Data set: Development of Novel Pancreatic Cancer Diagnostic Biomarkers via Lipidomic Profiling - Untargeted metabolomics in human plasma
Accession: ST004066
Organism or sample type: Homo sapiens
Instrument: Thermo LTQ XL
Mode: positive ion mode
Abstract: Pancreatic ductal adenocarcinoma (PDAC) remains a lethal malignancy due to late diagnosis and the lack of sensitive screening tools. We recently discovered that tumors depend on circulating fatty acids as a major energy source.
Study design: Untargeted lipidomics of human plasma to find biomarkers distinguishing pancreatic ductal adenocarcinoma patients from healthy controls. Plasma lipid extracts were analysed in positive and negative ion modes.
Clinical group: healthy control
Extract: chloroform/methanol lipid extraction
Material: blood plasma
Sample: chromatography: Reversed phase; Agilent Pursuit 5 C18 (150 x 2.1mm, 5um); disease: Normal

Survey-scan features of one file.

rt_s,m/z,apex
7,152.9,3.3e5
18,152.9,3.5e5
28,152.9,3.5e5
35,121.1,3.4e7
36,152.9,3.6e5
42,121.1,3.5e7
47,171.1,3.5e5
56,121.1,3.8e7
56,171.1,3.7e5
60,121.1,4.7e7
62,196.9,9.6e5
63,162.1,4.3e6
63,138.9,2.4e6
63,140.9,1.5e6
64,83.0,1.0e7
64,203.1,9.8e6
64,80.9,3.6e6
64,116.1,8.9e5
66,96.9,1.9e6
68,206.9,1.2e6
69,83.0,9.4e6
69,91.0,3.8e6
69,148.9,1.6e6
69,216.9,2.4e6
69,184.1,1.8e6
69,104.1,1.7e6
69,232.9,1.4e6
69,136.0,1.1e6
70,156.0,1.7e6
71,219.0,3.8e6
71,140.1,2.9e6
71,115.0,1.3e6
71,217.1,1.3e6
72,83.0,8.7e6
74,106.9,1.1e6
74,159.0,3.0e6
74,281.2,2.9e6
74,227.0,2.0e6
74,157.1,1.9e6
75,135.0,2.8e6
